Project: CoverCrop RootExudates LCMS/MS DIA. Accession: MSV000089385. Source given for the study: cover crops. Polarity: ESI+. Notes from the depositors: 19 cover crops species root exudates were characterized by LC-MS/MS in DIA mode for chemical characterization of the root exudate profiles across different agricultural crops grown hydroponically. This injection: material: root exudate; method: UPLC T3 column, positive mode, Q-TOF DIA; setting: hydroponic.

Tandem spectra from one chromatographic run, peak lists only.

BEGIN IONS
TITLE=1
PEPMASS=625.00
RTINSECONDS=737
100.076 45
124.087 33
201.046 100
279.094 94
290.190 77
292.205 28
304.206 56
306.221 32
308.237 30
320.237 24
322.253 24
358.346 23
443.334 31
448.210 65
471.236 23
474.315 25
562.405 54
583.389 30
END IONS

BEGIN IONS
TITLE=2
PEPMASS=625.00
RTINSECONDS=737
100.076 45
124.087 40
201.046 100
279.093 100
286.159 23
290.190 81
292.206 32
304.207 59
306.220 35
308.238 29
320.237 24
322.252 24
443.333 30
448.210 55
457.349 24
471.237 25
562.407 59
583.390 26
END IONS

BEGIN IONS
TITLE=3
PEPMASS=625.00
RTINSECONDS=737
100.076 44
124.087 37
201.046 100
279.093 95
290.190 78
292.114 27
292.206 33
304.205 53
306.221 30
308.236 24
320.236 23
397.199 26
443.332 30
448.210 44
471.235 23
487.362 23
562.405 51
583.389 24
END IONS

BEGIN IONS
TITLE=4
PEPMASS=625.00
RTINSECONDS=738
100.075 39
124.087 35
201.047 95
279.093 100
286.159 25
290.190 71
292.116 32
292.206 35
304.206 44
306.221 30
308.236 27
397.199 26
443.332 35
448.210 39
471.237 29
562.407 31
583.393 26
612.411 26
END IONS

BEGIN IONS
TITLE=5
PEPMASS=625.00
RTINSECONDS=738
100.076 47
124.087 34
201.046 100
279.094 98
286.160 27
290.191 67
292.116 41
292.205 35
304.206 51
306.222 28
308.237 27
320.237 26
369.297 27
443.334 31
448.210 37
457.350 26
471.237 34
612.412 32
END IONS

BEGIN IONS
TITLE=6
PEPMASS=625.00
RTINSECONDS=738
100.076 48
124.086 36
201.046 100
279.093 95
286.159 29
290.191 63
292.116 50
292.205 36
304.206 46
306.221 33
308.237 30
322.253 26
369.298 26
397.200 29
443.334 35
448.210 32
471.236 37
612.412 43
END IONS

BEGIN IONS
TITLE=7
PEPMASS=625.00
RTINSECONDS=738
100.076 45
124.088 39
201.047 98
279.093 100
286.159 31
290.190 56
292.115 51
292.205 33
304.205 47
306.221 31
308.238 25
369.296 25
397.200 31
443.334 32
448.211 29
471.236 38
612.411 46
612.913 27
END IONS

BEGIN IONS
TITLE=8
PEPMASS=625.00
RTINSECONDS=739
100.076 42
124.087 38
194.116 26
201.047 96
279.093 100
290.190 42
292.115 46
292.206 28
304.207 48
306.221 31
308.236 24
320.237 26
369.298 24
397.199 32
443.334 32
471.236 34
612.411 53
612.912 31
END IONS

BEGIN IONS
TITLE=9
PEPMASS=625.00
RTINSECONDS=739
100.076 47
124.087 36
194.115 25
201.047 98
279.094 100
282.131 30
290.191 53
292.116 47
304.206 55
306.220 31
308.237 24
369.298 30
397.200 30
443.333 30
471.236 39
487.361 23
612.411 58
612.914 40
END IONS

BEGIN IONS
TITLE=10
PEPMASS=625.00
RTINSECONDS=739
100.076 43
124.087 33
201.046 92
279.093 100
282.132 30
290.191 46
292.116 42
292.206 24
304.206 61
306.220 30
308.237 24
322.252 23
369.298 25
397.199 33
443.334 30
471.236 47
612.411 68
612.915 47
END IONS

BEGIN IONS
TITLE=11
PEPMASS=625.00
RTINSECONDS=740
100.077 46
124.087 33
201.047 92
279.094 100
282.132 24
290.190 52
292.116 34
292.205 24
301.076 23
304.206 63
306.221 27
369.297 28
397.198 33
443.334 32
457.350 22
471.237 46
612.411 77
612.914 53
END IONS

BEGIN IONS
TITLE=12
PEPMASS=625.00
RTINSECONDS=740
100.076 43
124.087 36
201.047 100
279.094 97
282.131 26
290.190 57
292.116 24
304.206 64
306.221 31
308.237 24
320.238 25
369.298 33
397.200 38
443.335 29
471.237 45
612.411 96
612.913 58
613.415 26
END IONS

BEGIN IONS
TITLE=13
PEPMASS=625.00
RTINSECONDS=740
100.076 40
124.087 27
201.046 91
279.093 94
282.133 21
288.175 22
290.190 56
304.206 60
306.221 26
308.236 22
322.253 21
369.297 29
397.200 33
443.334 29
471.236 44
612.413 100
612.914 62
613.414 29
END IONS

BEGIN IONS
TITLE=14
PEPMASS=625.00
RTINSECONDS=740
100.076 37
124.087 30
201.046 75
279.094 85
288.175 23
290.191 54
302.191 22
304.206 58
306.221 26
320.236 20
322.253 21
369.298 26
397.199 32
443.334 26
471.236 43
612.411 100
612.914 65
613.414 27
END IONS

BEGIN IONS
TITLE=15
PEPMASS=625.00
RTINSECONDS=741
100.076 35
124.087 25
201.047 80
279.094 78
288.175 21
290.191 50
304.206 52
306.222 24
310.253 19
320.237 19
369.297 25
397.200 30
443.334 24
471.236 38
612.412 100
612.915 70
613.416 31
617.461 27
END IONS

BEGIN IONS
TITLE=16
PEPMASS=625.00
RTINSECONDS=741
100.076 30
124.087 23
201.047 70
279.093 76
288.175 19
290.191 40
302.192 18
304.206 44
306.221 21
308.238 18
369.298 22
397.199 27
443.334 22
471.236 39
612.412 100
612.913 66
613.416 24
617.459 37
END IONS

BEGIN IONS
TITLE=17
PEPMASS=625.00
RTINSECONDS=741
100.076 26
124.087 18
201.047 61
279.093 67
290.191 34
304.206 39
306.221 19
308.238 15
322.253 15
369.298 20
397.200 22
443.334 18
471.237 34
573.432 15
612.412 100
612.914 68
613.414 24
617.459 49
END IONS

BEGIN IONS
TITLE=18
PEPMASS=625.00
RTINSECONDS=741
100.076 21
124.087 19
201.047 50
279.093 54
288.175 14
290.190 28
304.206 33
306.222 18
369.298 18
397.201 20
443.334 17
471.236 29
573.433 22
612.412 100
612.914 60
613.416 27
617.459 54
618.463 18
END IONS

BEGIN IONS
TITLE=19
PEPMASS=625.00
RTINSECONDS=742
100.076 22
124.087 16
201.046 47
279.094 48
290.190 23
304.206 29
306.222 16
369.298 16
397.199 17
443.334 15
471.237 28
529.409 13
573.433 32
612.412 100
612.914 63
613.416 26
617.460 57
618.463 16
END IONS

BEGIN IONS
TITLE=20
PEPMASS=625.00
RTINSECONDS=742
100.076 19
124.087 16
201.046 45
279.094 47
290.190 23
304.206 29
306.221 16
369.298 14
397.199 19
443.334 15
471.236 29
529.408 22
573.432 45
612.412 100
612.913 68
613.415 25
617.459 52
618.463 16
END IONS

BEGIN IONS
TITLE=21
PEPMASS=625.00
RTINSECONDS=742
100.076 18
124.087 15
201.047 47
279.094 50
290.191 20
304.206 28
369.299 16
397.200 17
471.236 27
485.381 19
529.407 34
550.629 15
573.434 50
574.439 15
612.412 100
612.914 72
613.416 26
617.460 46
END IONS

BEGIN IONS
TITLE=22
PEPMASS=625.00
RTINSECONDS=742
100.076 18
124.087 13
201.047 41
279.094 41
290.191 17
304.206 25
397.201 14
441.355 13
471.237 24
485.381 27
529.407 43
550.628 15
573.434 50
574.438 14
612.411 100
612.914 68
613.415 25
617.459 30
END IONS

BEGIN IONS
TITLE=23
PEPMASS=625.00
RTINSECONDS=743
100.076 17
201.046 39
279.093 40
290.191 19
304.206 28
397.200 15
397.327 14
441.354 21
471.236 24
485.381 40
529.407 54
530.412 14
550.628 17
573.433 45
612.412 100
612.915 65
613.415 26
617.460 17
END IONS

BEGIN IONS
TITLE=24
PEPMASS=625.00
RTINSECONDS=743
100.076 16
201.047 40
279.094 40
290.191 19
304.206 28
397.201 15
397.329 19
441.355 33
471.237 23
485.381 50
486.385 14
529.408 56
530.411 14
550.629 19
573.434 36
612.412 100
612.914 66
613.415 24
END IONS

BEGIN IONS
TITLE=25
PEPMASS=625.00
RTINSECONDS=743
100.076 16
201.047 39
279.093 37
290.191 18
304.206 26
397.200 13
397.328 27
441.355 43
471.237 22
485.381 61
486.383 14
529.407 52
530.411 13
550.628 30
573.433 23
612.412 100
612.914 65
613.415 24
END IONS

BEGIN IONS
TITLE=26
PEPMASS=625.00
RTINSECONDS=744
100.076 16
201.046 35
279.094 34
290.190 19
304.206 26
397.200 14
397.329 29
441.355 52
471.236 25
485.380 62
486.385 17
529.407 46
550.628 66
551.631 27
573.434 14
612.412 100
612.913 65
613.415 24
END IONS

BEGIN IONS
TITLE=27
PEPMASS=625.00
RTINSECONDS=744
100.076 11
201.047 24
279.093 22
290.191 13
304.206 17
369.297 9
397.201 10
397.328 19
441.354 35
471.237 17
485.381 39
486.385 9
529.408 22
550.628 100
551.631 39
612.412 67
612.914 43
613.415 18
END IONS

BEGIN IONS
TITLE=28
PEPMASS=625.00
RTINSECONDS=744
201.047 12
279.094 12
290.191 7
304.206 9
369.298 6
397.201 5
397.329 10
441.354 18
471.237 11
485.381 19
529.407 7
550.629 100
551.631 39
552.635 7
576.422 5
612.412 37
612.914 23
613.417 9
END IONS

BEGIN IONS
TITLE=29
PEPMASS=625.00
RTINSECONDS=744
100.076 4
201.047 9
279.094 9
290.190 5
304.207 5
369.299 4
397.202 4
397.328 5
441.354 10
471.236 9
485.380 7
550.628 100
551.632 40
552.634 7
576.423 4
612.412 21
612.913 14
613.415 5
END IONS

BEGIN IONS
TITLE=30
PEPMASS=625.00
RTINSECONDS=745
100.076 3
201.047 7
279.093 6
290.190 4
304.205 3
369.298 4
397.201 3
441.353 5
471.236 11
485.382 3
550.628 100
550.865 3
551.631 39
552.634 8
576.422 3
612.412 15
612.913 10
613.415 4
END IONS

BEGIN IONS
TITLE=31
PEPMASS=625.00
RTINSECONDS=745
100.076 3
201.047 5
279.094 5
290.191 3
304.206 3
369.298 3
397.202 3
441.354 3
471.237 16
472.240 3
550.628 100
550.866 3
551.632 40
552.634 7
576.422 2
612.412 12
612.914 8
613.416 3
END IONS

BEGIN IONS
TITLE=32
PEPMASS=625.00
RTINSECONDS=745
100.076 3
201.047 5
279.094 5
290.190 3
304.206 3
306.222 2
369.297 4
397.203 3
471.236 18
472.239 4
538.444 2
550.628 100
550.866 3
551.632 40
552.635 8
612.412 10
612.914 7
613.417 3
END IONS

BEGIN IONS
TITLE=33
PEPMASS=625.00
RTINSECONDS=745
100.076 3
201.046 6
256.263 5
279.093 6
290.190 3
304.206 3
306.221 2
369.297 4
397.203 3
471.236 19
472.239 4
538.443 4
550.628 100
550.865 3
551.631 40
552.634 8
612.411 10
612.913 7
END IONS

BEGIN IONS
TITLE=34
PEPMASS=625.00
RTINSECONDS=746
100.076 3
201.046 6
256.263 13
279.094 6
304.206 3
306.220 3
369.297 4
397.201 3
471.236 18
472.238 4
538.443 8
550.628 100
550.865 3
551.631 40
552.634 7
612.412 12
612.913 8
613.414 3
END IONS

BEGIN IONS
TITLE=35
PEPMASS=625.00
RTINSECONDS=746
100.077 3
201.046 7
256.264 31
257.267 5
279.093 7
304.206 4
306.221 3
369.298 4
397.201 3
471.236 15
538.444 9
550.628 100
550.866 3
551.631 40
552.634 7
612.412 15
612.914 9
613.415 4
END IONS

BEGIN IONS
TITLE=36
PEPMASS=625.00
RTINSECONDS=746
100.076 4
201.046 8
256.264 62
257.267 11
279.094 9
288.175 3
290.191 3
304.206 4
306.222 4
369.297 4
471.236 11
538.444 8
550.628 100
551.631 39
552.634 7
612.412 18
612.913 12
613.415 5
END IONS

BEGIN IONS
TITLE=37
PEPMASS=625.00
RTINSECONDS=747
100.076 4
201.046 10
256.264 100
257.267 18
279.094 10
288.175 4
304.206 5
306.222 4
369.297 4
471.236 9
538.443 6
550.628 93
551.631 37
552.634 7
575.378 3
612.412 21
612.913 13
613.414 5
END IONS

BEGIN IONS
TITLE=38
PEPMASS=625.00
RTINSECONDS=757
100.076 27
124.087 18
201.047 59
256.263 100
266.999 20
279.093 65
281.051 20
294.222 19
304.206 34
306.221 18
318.221 17
338.341 74
339.345 17
355.069 67
356.070 21
371.100 27
443.334 18
550.627 21
END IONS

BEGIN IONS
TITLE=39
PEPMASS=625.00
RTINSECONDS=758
100.076 26
201.047 66
207.033 27
223.064 23
256.264 61
267.000 36
279.094 69
281.051 31
294.221 22
304.206 32
306.222 21
338.342 43
341.018 24
355.070 100
356.070 32
371.101 48
443.335 20
550.628 24
END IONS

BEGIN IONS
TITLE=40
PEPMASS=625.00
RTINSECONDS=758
100.076 23
201.047 62
207.033 32
223.064 22
256.264 24
266.999 38
279.093 58
281.051 33
294.222 17
304.206 27
306.221 17
338.341 18
341.018 25
355.069 100
356.070 33
357.068 19
371.101 51
550.628 20
END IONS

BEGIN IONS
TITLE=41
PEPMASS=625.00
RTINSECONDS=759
100.076 20
124.087 13
201.047 44
207.033 30
223.064 23
267.000 38
279.094 44
281.051 31
304.207 20
306.221 13
318.222 13
341.018 27
355.070 100
356.071 33
357.069 18
371.102 54
372.102 18
550.628 13
END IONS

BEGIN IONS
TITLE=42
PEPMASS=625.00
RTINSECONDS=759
100.076 18
124.087 14
201.047 45
207.032 27
223.065 24
267.000 40
279.094 44
281.052 32
304.206 21
306.222 14
341.018 26
355.070 100
356.071 31
357.069 19
371.101 53
372.102 16
443.334 13
550.629 14
END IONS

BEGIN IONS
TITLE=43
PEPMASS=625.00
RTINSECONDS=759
100.076 23
201.047 51
207.033 29
223.064 25
266.999 36
279.093 54
281.051 30
304.206 22
306.222 16
318.222 17
341.017 25
355.070 100
356.070 33
357.069 19
371.101 56
372.101 16
443.335 15
550.629 16
END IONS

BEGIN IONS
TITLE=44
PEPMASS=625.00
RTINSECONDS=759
100.076 32
124.087 18
201.046 63
207.032 27
223.065 25
266.999 37
279.093 62
281.052 33
304.205 31
318.221 18
338.342 26
341.017 23
355.070 100
356.070 33
357.068 21
371.101 53
443.333 18
550.628 19
END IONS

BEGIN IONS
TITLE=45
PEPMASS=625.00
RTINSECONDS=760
83.086 31
95.086 37
97.101 36
100.076 44
121.101 36
135.117 43
149.132 30
201.047 93
266.999 34
279.094 84
281.052 29
303.305 44
304.206 42
321.315 51
338.342 99
355.070 100
356.070 29
371.101 50
END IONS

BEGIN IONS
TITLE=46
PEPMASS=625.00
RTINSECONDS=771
100.076 44
124.087 26
201.047 100
279.094 93
304.207 25
306.222 25
308.237 26
312.326 64
316.207 24
318.222 32
320.238 31
355.071 27
413.324 32
443.334 24
495.334 23
515.263 26
620.411 72
620.911 45
END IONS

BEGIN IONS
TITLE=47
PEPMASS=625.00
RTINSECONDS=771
100.076 39
124.088 24
201.047 81
279.094 85
304.206 21
306.222 22
312.326 35
316.206 23
318.221 29
320.237 26
322.253 21
355.070 23
413.323 30
443.333 21
515.263 25
620.410 100
620.911 57
621.413 27
END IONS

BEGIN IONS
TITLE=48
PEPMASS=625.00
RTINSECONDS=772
58.029 23
100.076 68
124.087 25
201.047 63
279.094 77
304.207 19
308.240 18
316.208 20
318.224 28
320.238 22
355.071 17
413.324 22
515.265 20
598.400 30
598.900 19
620.411 100
620.914 65
621.416 28
END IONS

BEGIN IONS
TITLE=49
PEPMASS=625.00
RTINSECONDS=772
100.076 27
124.087 17
201.047 57
279.094 58
308.238 14
316.207 15
318.223 23
320.237 19
322.252 13
355.070 15
413.325 21
443.334 16
515.264 18
598.397 37
598.898 22
620.410 100
620.912 63
621.413 27
END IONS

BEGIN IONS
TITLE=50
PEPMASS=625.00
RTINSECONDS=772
100.076 27
124.087 16
201.047 54
279.094 55
304.207 15
316.206 14
318.221 20
320.237 19
355.071 15
413.324 22
443.334 15
515.263 19
598.396 53
598.899 36
599.402 14
620.410 100
620.911 64
621.414 28
END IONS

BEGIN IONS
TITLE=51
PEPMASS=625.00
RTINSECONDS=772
100.076 28
124.087 17
201.047 61
279.094 64
316.207 16
318.222 21
320.238 19
355.070 17
413.324 20
443.335 17
515.263 21
576.385 18
598.397 78
598.899 48
599.401 20
620.410 100
620.911 62
621.412 26
END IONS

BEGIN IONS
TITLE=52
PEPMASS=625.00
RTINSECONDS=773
100.076 34
124.087 20
201.047 62
279.094 64
318.222 28
320.236 22
355.070 20
413.324 28
443.334 18
515.263 26
576.385 35
576.886 21
598.396 100
598.899 70
599.401 28
620.410 99
620.911 61
621.414 27
END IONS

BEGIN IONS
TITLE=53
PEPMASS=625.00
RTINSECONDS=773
100.076 28
124.087 16
201.047 70
279.094 69
318.222 24
320.237 21
355.070 18
413.323 23
443.334 17
515.263 22
576.385 45
576.886 26
598.397 100
598.898 65
599.401 27
620.411 64
620.911 40
621.414 18
END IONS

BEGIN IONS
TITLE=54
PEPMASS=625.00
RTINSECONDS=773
100.076 32
124.087 19
201.047 56
279.094 64
304.206 15
318.222 27
320.237 21
355.071 18
413.324 26
443.333 19
515.262 25
576.384 65
576.886 42
598.397 100
598.898 63
599.402 29
620.410 41
620.912 28
END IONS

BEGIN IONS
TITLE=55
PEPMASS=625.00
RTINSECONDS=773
100.076 36
124.087 20
201.047 72
279.094 71
318.222 32
320.238 29
355.070 21
413.324 30
443.334 21
515.263 29
554.370 24
576.384 93
576.886 55
577.385 23
598.397 100
598.899 64
599.404 25
620.410 29
END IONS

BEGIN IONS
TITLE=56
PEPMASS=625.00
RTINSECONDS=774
100.076 38
124.087 22
201.047 72
279.094 70
318.222 30
320.237 26
355.071 20
413.324 31
443.333 21
515.262 31
554.370 35
554.872 20
576.384 100
576.886 59
577.388 25
598.397 70
598.899 45
599.400 17
END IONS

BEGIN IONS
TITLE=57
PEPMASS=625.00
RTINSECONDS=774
100.076 35
124.087 18
201.047 72
279.094 75
318.223 28
320.237 25
322.254 17
355.070 22
413.324 29
443.334 18
515.263 27
554.371 50
554.872 30
576.384 100
576.885 52
577.388 23
598.397 39
598.898 28
END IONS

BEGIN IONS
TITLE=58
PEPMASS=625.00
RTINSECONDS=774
100.076 43
124.087 22
201.047 73
279.093 75
318.222 33
320.237 30
322.253 20
324.269 17
355.070 24
413.323 37
443.334 22
515.263 34
554.371 76
554.872 42
576.384 100
576.886 62
577.386 24
598.396 30
END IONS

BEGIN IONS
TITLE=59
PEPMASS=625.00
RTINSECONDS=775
100.076 45
124.087 25
201.047 94
279.094 100
318.222 36
320.237 35
322.252 21
324.269 24
355.070 26
413.323 39
443.334 27
515.263 42
532.358 26
554.371 93
554.872 59
555.373 23
576.384 81
576.884 43
END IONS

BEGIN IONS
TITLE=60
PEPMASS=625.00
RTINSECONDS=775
100.076 50
124.088 25
201.047 91
279.094 99
318.223 36
320.237 33
322.252 22
324.270 20
355.070 25
413.323 38
443.334 23
515.263 39
532.360 36
532.861 22
554.372 100
554.872 58
576.385 59
576.886 33
END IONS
